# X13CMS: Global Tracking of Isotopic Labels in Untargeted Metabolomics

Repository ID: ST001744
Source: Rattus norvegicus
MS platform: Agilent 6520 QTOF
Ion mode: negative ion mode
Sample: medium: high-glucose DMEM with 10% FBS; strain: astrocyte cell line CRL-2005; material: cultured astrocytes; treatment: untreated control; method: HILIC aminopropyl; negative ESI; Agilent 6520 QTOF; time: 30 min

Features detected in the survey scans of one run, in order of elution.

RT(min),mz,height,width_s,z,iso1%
19.12,672.981,3.2e3,16,-,-
19.12,648.937,2.9e3,9,-,-
19.12,615.023,2.8e3,67,-,-
19.12,577.905,2.6e3,42,-,-
19.14,258.011,6.1e3,60,-,-
19.14,167.967,2.6e3,40,-,-
19.14,801.075,2.5e3,6,-,-
19.15,613.029,5.8e3,75,-,-
19.15,233.967,3.4e3,50,-,-
19.15,461.986,3.0e3,75,-,-
19.15,324.077,2.6e3,36,-,-
19.15,271.943,2.5e3,38,-,-
19.15,715.875,2.3e3,10,-,-
19.15,619.930,2.1e3,23,-,-
19.15,256.087,2.1e3,7,-,-
19.17,133.980,7.5e3,57,-,-
19.17,378.905,2.5e3,5,-,-
19.17,764.870,2.4e3,4,-,-
19.17,273.046,2.2e3,15,-,-
19.19,406.079,2.8e3,35,-,-
19.19,681.936,2.7e3,20,-,-
19.19,570.081,2.6e3,22,-,-
19.19,685.980,2.2e3,8,-,-
19.20,260.093,7.0e3,34,-,-
19.20,344.997,5.1e3,9,-,-
19.20,821.875,2.1e3,8,-,-
19.22,276.061,6.7e3,25,-,-
19.22,177.012,4.3e3,55,-,-
19.22,519.948,2.6e3,55,-,-
19.23,533.025,3.7e3,78,-,-
19.23,229.075,3.6e3,25,-,-
19.23,250.056,2.2e3,16,-,-
19.25,426.994,4.5e3,12,-,-
19.25,599.948,3.2e3,16,-,-
19.25,532.103,3.0e3,24,-,-
19.25,488.079,2.8e3,34,-,-
19.25,760.820,2.2e3,10,-,-
19.26,228.066,7.4e3,84,-,-
19.26,508.060,2.6e3,5,-,-
19.26,772.963,2.6e3,14,-,-
19.26,426.058,2.5e3,48,-,-
19.26,256.088,2.4e3,15,-,-
19.26,741.885,2.2e3,15,-,-
19.26,657.897,2.1e3,8,-,-
19.28,186.037,2.6e3,29,-,-
19.28,464.035,2.4e3,31,-,-
19.28,382.035,2.3e3,26,-,-
19.28,784.849,2.3e3,13,-,-
19.28,460.910,2.2e3,8,-,-
19.30,263.049,3.4e3,7,-,-
19.30,540.881,2.6e3,12,-,-
19.30,120.054,2.4e3,32,-,-
19.30,680.836,2.1e3,16,-,-
19.31,570.074,2.2e3,14,-,-
19.33,230.063,9.0e3,23,-,-
19.33,762.839,2.4e3,7,-,-
19.33,543.980,2.4e3,24,-,-
19.33,546.034,2.3e3,22,-,-
19.34,320.946,5.7e3,9,-,-
19.34,648.939,3.6e3,63,-,-
19.34,730.925,2.8e3,8,-,-
19.34,748.923,2.6e3,9,-,-
19.34,300.109,2.5e3,18,-,-
19.34,696.995,2.4e3,10,-,-
19.36,670.982,4.4e3,68,-,-
19.36,314.114,3.6e3,62,-,-
19.36,752.957,2.9e3,6,-,-
19.36,301.095,2.7e3,14,-,-
19.36,724.890,2.6e3,9,-,-
19.37,344.061,3.4e3,49,-,-
19.39,344.134,5.5e3,30,-,-
19.39,358.129,2.2e3,12,-,-
19.41,257.074,5.7e3,25,-,-
19.41,695.029,3.9e3,39,-,-
19.41,715.012,3.1e3,6,-,-
19.41,371.142,3.0e3,29,-,-
19.41,617.067,2.3e3,13,-,-
19.41,269.087,2.2e3,12,-,-
19.41,740.814,2.2e3,6,-,-
19.42,304.132,4.7e3,26,-,-
19.42,812.902,2.3e3,12,-,-
19.44,531.028,7.7e3,81,-,-
19.44,331.125,6.3e3,14,-,-
19.44,588.983,5.1e3,73,-,-
19.44,644.894,3.2e3,33,-,-
19.44,786.862,2.6e3,8,-,-
19.44,307.018,2.3e3,9,-,-
19.44,315.111,2.2e3,14,-,-
19.44,650.968,2.1e3,4,-,-
19.45,357.131,9.4e3,22,1,21
19.45,263.046,3.9e3,6,-,-
19.45,566.022,2.6e3,10,-,-
19.45,748.909,2.2e3,8,-,-
19.47,261.053,8.5e3,219,-,-
19.47,752.958,2.7e3,8,-,-
19.47,235.965,2.6e3,42,-,-
19.47,561.966,2.1e3,8,-,-
19.48,325.123,8.4e3,24,-,-
19.48,445.984,2.5e3,15,-,-
19.50,307.014,2.8e3,21,-,-
19.51,672.981,3.2e3,58,-,-
19.51,536.854,2.9e3,81,-,-
19.51,704.883,2.7e3,31,-,-
19.53,564.935,4.3e3,77,-,-
19.53,258.011,2.9e3,22,-,-
19.53,675.016,2.2e3,9,-,-
19.55,88.041,7.1e3,67,-,-
19.55,263.047,4.4e3,7,-,-
19.55,760.811,2.2e3,13,-,-
19.56,94.979,7.1e3,27,-,-
19.56,145.998,2.7e3,46,-,-
19.58,288.067,2.6e3,8,-,-
19.58,304.058,2.3e3,30,-,-
19.58,777.027,2.2e3,8,-,-
19.59,130.957,4.5e3,231,-,-
19.59,566.941,4.2e3,76,-,-
19.59,456.849,3.1e3,125,-,-
19.59,730.934,2.9e3,40,-,-
19.59,764.845,2.5e3,45,-,-
19.59,598.838,2.3e3,45,-,-
19.59,680.829,2.2e3,41,-,-
19.61,344.987,6.5e3,11,-,-
19.61,646.936,3.8e3,66,-,-
19.61,460.901,3.1e3,22,-,-
19.61,568.967,2.5e3,22,-,-
19.61,684.859,2.4e3,26,-,-
19.61,718.799,2.1e3,8,-,-
19.62,374.846,3.2e3,91,-,-
19.62,728.921,2.7e3,4,-,-
19.64,682.848,2.9e3,57,-,-
19.64,454.850,2.3e3,124,-,-
19.66,146.982,6.0e3,177,-,-
19.66,363.980,2.7e3,8,-,-
19.66,596.809,2.2e3,29,-,-
19.66,450.027,2.1e3,35,-,-
19.66,766.855,2.1e3,29,-,-
19.67,514.807,2.8e3,44,-,-
19.67,898.686,2.5e3,7,-,-
19.67,740.803,2.4e3,38,-,-
19.67,762.832,2.2e3,26,-,-
19.69,482.935,5.2e3,73,-,-
19.69,590.985,4.0e3,78,-,-
19.69,704.878,2.7e3,31,-,-
19.69,516.830,2.2e3,35,-,-
19.69,888.849,2.2e3,12,-,-
19.70,724.780,2.4e3,6,-,-
19.70,576.800,2.3e3,16,-,-
19.70,844.549,2.1e3,9,-,-
19.72,119.035,6.5e3,114,-,-
19.72,830.898,2.3e3,5,-,-
19.73,706.886,2.9e3,32,-,-
19.73,600.850,2.8e3,70,-,-
19.73,728.930,2.5e3,16,-,-
19.73,734.981,2.2e3,22,-,-
19.75,424.981,9.4e3,73,-,-
19.75,368.026,2.5e3,73,-,-
19.75,404.938,2.3e3,58,-,-
19.76,624.895,3.6e3,81,-,-
19.76,622.888,2.7e3,70,-,-
19.78,426.984,6.0e3,60,-,-
19.78,699.075,2.1e3,43,-,-
19.80,506.982,7.1e3,76,-,-
19.80,514.803,2.7e3,65,-,-
19.80,148.980,2.4e3,168,-,-
19.81,508.984,5.0e3,67,-,-
19.81,322.935,4.8e3,24,-,-
19.81,742.816,2.5e3,43,-,-
19.81,286.025,2.3e3,51,-,-
19.81,686.884,2.1e3,29,-,-
19.83,484.941,4.9e3,58,-,-
19.83,458.889,4.1e3,49,-,-
19.83,750.786,2.1e3,13,-,-
19.84,402.941,6.2e3,69,-,-
19.84,369.022,5.9e3,81,-,-
19.84,674.658,2.8e3,6,-,-
19.84,307.010,2.7e3,14,-,-
19.86,540.890,3.3e3,18,-,-
19.86,804.823,2.6e3,19,-,-
19.86,658.800,2.4e3,39,-,-
19.87,344.981,7.8e3,41,-,-
19.89,287.019,7.1e3,70,-,-
19.89,535.072,4.8e3,49,-,-
19.89,513.026,3.2e3,47,-,-
19.89,617.075,3.1e3,54,-,-
19.89,225.009,2.3e3,18,-,-
19.91,285.094,3.2e3,28,-,-
19.91,608.729,2.7e3,9,-,-
19.91,652.983,2.7e3,56,-,-
19.91,686.893,2.5e3,22,-,-
19.91,706.896,2.1e3,7,-,-
19.92,477.116,4.8e3,52,-,-
19.92,593.026,3.5e3,53,-,-
19.92,757.620,2.5e3,20,-,-
19.92,692.810,2.5e3,9,-,-
19.92,862.783,2.3e3,23,-,-
19.92,710.938,2.2e3,18,-,-
19.94,511.025,4.6e3,45,-,-
19.94,559.117,3.3e3,61,-,-
19.94,753.739,2.6e3,15,-,-
19.94,725.724,2.6e3,13,-,-
19.94,595.027,2.6e3,43,-,-
19.94,809.743,2.4e3,8,-,-
19.94,811.718,2.3e3,32,-,-
19.94,132.952,2.2e3,24,-,-
19.94,810.733,2.1e3,6,-,-
19.95,373.066,5.2e3,34,-,-
19.95,724.802,4.4e3,15,-,-
19.95,542.896,3.7e3,64,-,-
19.95,774.931,3.1e3,13,-,-
19.95,864.782,2.5e3,25,1,86
19.95,693.825,2.5e3,30,-,-
19.95,831.904,2.4e3,19,-,-
19.95,716.981,2.4e3,15,-,-
19.95,718.893,2.3e3,17,-,-
19.95,748.869,2.2e3,15,-,-
19.95,455.068,2.2e3,43,-,-
19.95,641.119,2.1e3,54,-,-
19.97,451.024,4.8e3,84,-,-
19.97,291.129,4.5e3,43,-,-
19.97,460.895,4.2e3,49,-,-
19.97,628.937,3.2e3,36,-,-
19.97,650.977,2.9e3,20,-,-
19.97,746.867,2.8e3,29,-,-
19.97,723.793,2.8e3,35,-,-
19.97,834.821,2.7e3,10,-,-
19.97,675.025,2.6e3,40,-,-
19.97,691.835,2.5e3,9,-,-
19.97,576.804,2.4e3,49,-,-
19.97,777.839,2.4e3,18,-,-
19.97,808.759,2.2e3,8,-,-
19.97,481.160,2.2e3,14,-,-
19.98,488.982,9.0e3,32,-,-
19.98,453.071,6.1e3,41,-,-
19.98,568.976,3.4e3,36,-,-
19.98,518.850,3.2e3,63,-,-
19.98,892.830,3.1e3,16,-,-
19.98,570.983,3.0e3,49,-,-
19.98,657.030,2.9e3,26,-,-
19.98,863.804,2.4e3,28,-,-
19.98,109.040,2.2e3,27,-,-
19.98,867.717,2.1e3,16,-,-
20.00,544.941,9.5e3,35,-,-
20.00,395.113,6.5e3,43,-,-
20.00,772.947,5.1e3,26,1,35
20.00,946.823,5.0e3,29,1,44
20.00,1004.782,3.3e3,35,-,-
20.00,781.765,3.3e3,25,-,-
20.00,101.071,3.2e3,73,-,-
20.00,751.786,3.2e3,48,-,-
20.00,712.983,3.0e3,22,-,-
20.00,776.814,2.9e3,10,-,-
20.00,752.765,2.8e3,17,-,-
20.00,626.930,2.7e3,7,-,-
20.00,806.830,2.7e3,17,-,-
20.00,805.837,2.5e3,26,-,-
20.00,835.811,2.4e3,26,-,-
20.00,837.754,2.3e3,5,-,-
20.00,868.703,2.3e3,16,-,-
20.00,871.617,2.2e3,9,-,-
20.00,775.870,2.1e3,12,-,-
20.01,431.024,8.7e3,34,-,-
20.01,400.933,6.8e3,52,-,-
20.01,830.906,5.3e3,27,-,-
20.01,1006.778,4.6e3,30,1,41
20.01,714.994,3.6e3,34,-,-
20.01,718.811,3.6e3,23,-,-
20.01,950.808,3.5e3,34,-,-
20.01,167.045,3.1e3,75,-,-
20.01,539.119,3.1e3,24,-,-
20.01,655.028,2.9e3,26,-,-
20.01,922.757,2.1e3,14,1,94
20.03,490.980,3.6e3,35,-,-
20.03,900.673,3.2e3,29,-,-
20.03,608.893,3.1e3,47,-,-
20.03,225.004,2.7e3,11,-,-
20.03,804.836,2.7e3,11,-,-
20.03,597.073,2.5e3,29,-,-
20.03,747.877,2.4e3,24,-,-
20.03,872.609,2.3e3,13,-,-
20.03,372.071,2.1e3,22,-,-
20.05,204.022,9.4e3,68,-,-
20.05,720.814,7.9e3,34,1,48
20.05,888.864,4.9e3,28,1,51
20.05,832.900,4.4e3,25,-,-
20.05,828.897,3.1e3,34,-,-
20.05,770.943,3.0e3,18,-,-
20.05,1064.735,2.7e3,36,-,-
20.05,1074.541,2.4e3,23,-,-
20.05,1058.907,2.4e3,19,-,-
20.05,775.854,2.3e3,9,-,-
20.06,662.856,9.7e3,33,1,30
20.06,380.890,7.8e3,43,-,-
20.06,1014.600,5.2e3,43,-,-
20.06,660.855,5.1e3,22,-,-
20.06,666.849,3.9e3,43,-,-
20.06,842.692,3.4e3,27,-,-
20.06,864.792,2.6e3,23,-,-
20.06,749.797,2.5e3,22,-,-
20.06,666.760,2.4e3,12,-,-
20.06,933.508,2.3e3,5,-,-
20.06,550.937,2.3e3,32,-,-
20.06,1056.910,2.2e3,19,-,-
20.06,748.854,2.2e3,10,-,-
20.06,811.703,2.1e3,21,-,-
20.08,780.770,8.6e3,35,-,-
20.08,602.897,7.8e3,35,-,-
20.08,836.738,5.9e3,39,-,-
20.08,948.819,5.0e3,30,1,40
20.08,691.837,2.6e3,13,-,-
20.08,810.736,2.2e3,9,-,-
20.09,778.775,6.8e3,39,1,52
20.09,724.793,4.5e3,11,-,-
20.09,790.577,3.7e3,24,-,-
20.09,809.750,3.0e3,28,-,-
20.09,1066.731,2.5e3,34,-,-
20.09,695.750,2.5e3,11,-,-
20.09,874.545,2.3e3,10,-,-
20.09,893.786,2.3e3,9,-,-
20.11,722.811,8.0e3,36,-,-
20.11,782.762,5.5e3,34,-,-
20.11,1008.770,3.6e3,32,-,-
20.11,755.705,3.1e3,17,-,-
20.11,750.793,3.0e3,25,-,-
20.11,931.553,2.8e3,27,-,-
20.11,726.710,2.8e3,14,-,-
20.11,784.758,2.7e3,18,-,-
20.11,1010.617,2.6e3,22,-,-
20.11,870.627,2.4e3,14,-,-
20.11,636.772,2.4e3,53,-,-
20.11,667.766,2.2e3,8,-,-
20.11,462.895,2.1e3,40,-,-
20.12,322.931,7.3e3,44,-,-
20.12,896.690,5.7e3,34,1,43
20.12,1012.608,4.7e3,38,-,-
20.12,1016.586,4.1e3,30,-,-
20.12,754.702,2.9e3,47,-,-
20.12,692.832,2.9e3,10,-,-
20.12,901.589,2.9e3,16,-,-
20.12,871.630,2.6e3,25,-,-
20.12,225.008,2.4e3,17,-,-
20.12,783.681,2.4e3,5,-,-
20.12,988.541,2.2e3,18,-,-
20.14,434.851,9.7e3,57,-,-
20.14,838.729,8.0e3,37,1,36
20.14,264.972,4.6e3,49,-,-
20.14,954.651,3.5e3,39,-,-
20.14,956.638,3.5e3,39,-,-
20.14,725.726,2.9e3,18,-,-
20.14,812.669,2.5e3,28,-,-
20.14,808.756,2.5e3,8,-,-
20.14,1076.448,2.4e3,8,-,-
20.14,929.579,2.2e3,17,-,-
20.14,837.732,2.2e3,10,-,-
20.14,814.656,2.1e3,24,-,-
20.14,804.824,2.1e3,6,-,-
20.16,128.036,7.7e3,67,-,-
20.16,844.556,3.9e3,8,-,-
20.16,757.633,3.1e3,14,-,-
20.16,701.650,2.7e3,8,-,-
20.16,930.564,2.7e3,38,-,-
20.16,958.591,2.5e3,9,-,-
20.16,1019.505,2.3e3,8,-,-
20.16,989.528,2.2e3,14,-,-
20.16,516.834,2.1e3,8,-,-
20.17,178.049,8.6e3,69,-,-
20.17,492.808,7.9e3,54,-,-
20.17,785.631,2.9e3,8,-,-
20.17,932.506,2.7e3,23,-,-
20.17,1017.522,2.6e3,11,1,94
20.17,756.654,2.5e3,8,-,-
20.19,438.847,1.0e4,53,-,-
20.19,612.720,9.9e3,56,-,-
20.19,608.723,4.2e3,52,-,-
20.19,731.620,2.6e3,13,-,-
20.19,813.665,2.5e3,32,-,-
20.19,783.695,2.4e3,7,-,-
20.19,645.619,2.2e3,9,-,-
20.20,784.599,3.9e3,9,-,-
20.20,933.492,3.2e3,23,-,-
20.20,727.639,3.0e3,26,-,-
20.20,872.594,2.4e3,12,-,-
20.20,959.556,2.2e3,33,-,-
20.20,702.647,2.1e3,8,-,-
20.20,1190.469,2.1e3,32,-,-
20.22,757.619,3.6e3,26,-,-
20.22,876.522,3.3e3,36,-,-
20.22,880.518,3.3e3,16,-,-
20.22,261.980,3.0e3,54,-,-
20.22,696.738,2.8e3,43,-,-
20.22,901.574,2.4e3,8,-,-
20.22,694.734,2.3e3,56,-,-
20.23,786.596,8.0e3,39,1,58
20.23,668.684,7.8e3,54,1,25
20.23,550.767,6.1e3,52,-,-
20.23,844.558,4.9e3,24,-,-
20.23,616.714,2.9e3,57,-,-
20.23,910.495,2.6e3,23,-,-
20.25,784.617,4.2e3,5,-,-
20.25,698.673,3.1e3,12,-,-
20.25,666.683,2.9e3,51,-,-
